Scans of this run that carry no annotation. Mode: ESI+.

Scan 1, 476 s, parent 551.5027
256.263	27
284.295	30
506.515	3
522.503	3
549.854	1
549.880	2
551.501	100

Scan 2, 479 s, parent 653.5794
59.063	19
88.111	5
297.279	2
337.266	2
338.275	4
356.323	4
618.551	2
635.611	11
636.378	4
653.570	100

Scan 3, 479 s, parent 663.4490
102.130	2
287.236	4
290.260	1
339.285	8
340.289	6
341.307	9
342.303	6
361.276	2
362.271	3
383.137	5
439.205	10
495.258	39
551.319	30
562.393	2
576.420	7
607.383	33
607.436	2
628.507	2
628.538	13
646.541	5
663.446	100

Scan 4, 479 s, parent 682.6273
88.112	13
282.273	8
409.311	5
496.267	7
497.271	21
551.327	5
552.304	16
553.318	23
553.337	3
608.404	7
609.388	33
646.614	22
647.538	3
664.467	7
664.606	19
664.629	17
664.651	3
665.421	9
665.456	100
682.626	96

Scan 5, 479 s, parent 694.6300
579.532	100
694.628	13

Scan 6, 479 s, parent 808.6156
146.983	5
184.074	20
389.298	4
603.526	11
625.510	38
625.627	12
667.595	100
749.507	52
749.614	34
805.979	5
806.024	4

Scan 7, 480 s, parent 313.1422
91.055	72
149.024	100
205.087	26
212.102	4
269.027	7
295.233	4
313.146	39

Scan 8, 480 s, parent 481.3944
88.112	26
89.118	15
162.945	4
411.813	13
412.308	11
412.333	11
420.318	3
420.821	38
421.316	100

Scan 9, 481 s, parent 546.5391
89.061	5
100.115	2
133.086	4
151.096	35
291.219	1
333.299	6
347.316	3
529.374	6
529.419	5
546.539	100

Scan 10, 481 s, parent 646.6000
262.253	14
264.268	36
282.279	4
461.283	4
610.589	15
628.597	100
646.604	39

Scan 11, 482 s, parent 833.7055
184.072	14
414.306	1
628.525	1
649.511	2
650.514	5
650.585	1
650.644	1
671.656	1
746.603	1
765.592	1
773.500	1
774.500	6
774.577	3
774.633	2
775.626	2
804.131	1
830.907	1
831.029	1
833.699	100

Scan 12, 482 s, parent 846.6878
184.071	25
641.571	6
663.572	12
666.636	9
684.645	33
743.547	9
759.568	27
787.469	9
787.555	49
787.586	10
788.604	100
788.663	11
823.667	8
829.604	9
835.671	4

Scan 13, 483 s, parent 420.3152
71.084	1
88.116	8
127.089	3
149.022	6
150.026	3
162.946	14
184.076	1
222.020	2
252.980	4
264.274	9
276.162	4
294.987	4
297.013	6
313.005	19
320.199	4
325.031	9
325.047	18
355.084	7
385.340	12
403.152	4
411.312	21
420.317	100

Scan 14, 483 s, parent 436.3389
71.088	2
88.113	2
102.128	3
113.133	3
149.023	61
167.031	11
279.158	10
391.280	75
436.339	100

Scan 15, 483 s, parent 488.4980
88.115	2
89.058	6
97.073	2
107.071	32
121.057	2
131.084	2
133.085	3
147.077	2
165.090	3
209.150	2
233.195	3
275.257	3
277.218	2
289.271	17
289.289	2
359.205	13
430.370	4
471.301	2
471.324	40
471.445	3
471.479	27
488.501	100

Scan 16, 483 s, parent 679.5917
59.064	21
88.113	2
379.293	4
382.283	1
602.576	3
603.599	1
619.311	2
661.608	3
677.425	2
679.592	100

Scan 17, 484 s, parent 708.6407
88.114	54
100.112	3
337.273	2
370.350	3
495.265	3
551.327	11
603.578	5
607.394	17
612.345	2
663.450	33
690.626	3
690.662	2
691.452	6
691.597	11
708.651	100

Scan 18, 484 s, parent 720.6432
100.113	19
184.074	7
367.330	3
369.355	5
370.349	3
579.529	100
602.583	6
603.586	8
660.481	5
660.502	4
720.641	95

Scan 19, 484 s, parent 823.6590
640.596	10
764.587	20
823.659	100

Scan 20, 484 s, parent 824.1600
640.596	65
641.598	5
764.589	100
765.594	16
824.164	13

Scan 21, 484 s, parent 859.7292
184.074	19
758.560	3
800.539	3
801.681	100
823.637	4
859.730	43

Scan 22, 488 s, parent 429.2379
88.113	8
89.121	1
102.129	4
163.106	2
165.089	5
165.098	3
191.104	2
233.151	5
429.240	100

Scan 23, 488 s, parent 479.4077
88.114	100
89.117	23

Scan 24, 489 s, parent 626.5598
296.293	9
299.261	5
313.269	3
325.236	10
327.288	38
339.288	39
353.305	10
591.532	100
609.505	17
609.553	4
609.587	13
626.564	50

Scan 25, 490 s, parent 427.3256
59.063	2
88.115	1
100.115	1
101.113	4
102.129	2
139.106	3
139.118	3
162.940	10
185.119	19
222.024	9
264.269	18
297.243	3
315.251	2
323.027	5
344.993	12
355.853	4
418.317	9
418.325	14
427.320	100

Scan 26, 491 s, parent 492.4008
102.129	100
107.050	5
149.059	10
167.070	4
419.350	18
475.294	5
475.412	15
492.400	58

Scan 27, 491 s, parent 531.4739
107.049	26
149.059	47
163.110	8
167.070	29
419.349	100
475.410	84
531.471	83

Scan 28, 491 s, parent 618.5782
88.075	9
88.113	73
228.267	3
618.573	100

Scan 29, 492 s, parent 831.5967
184.073	61
185.076	11
441.292	8
641.604	6
651.643	10
655.623	7
669.627	11
669.638	7
744.562	19
772.471	6
772.551	6
773.601	9
778.593	7
779.605	19
788.565	16
813.663	6
815.698	6
823.665	38
824.667	71
825.672	26
828.159	6
831.602	100

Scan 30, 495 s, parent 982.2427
223.064	1
266.996	2
281.051	4
297.081	2
299.063	1
341.017	5
355.068	15
371.100	17
415.035	1
429.088	8
445.118	11
503.104	1
519.134	3
593.145	1
837.672	1
838.680	1
964.763	1
979.108	1
982.250	100

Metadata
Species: Rattus norvegicus
Study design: Plasma metabolomics of rats selected for high or low response to training (HRT, LRT) or high or low intrinsic running capacity (HCR, LCR). Aged rats were trained or left untrained, and young, mature and old animals were compared.
Method: RP LC-QTOF
Strain: low capacity runner (LCR)
Time: 14 week of age
Material: plasma
Treatment: untrained control
Sex: Male
Data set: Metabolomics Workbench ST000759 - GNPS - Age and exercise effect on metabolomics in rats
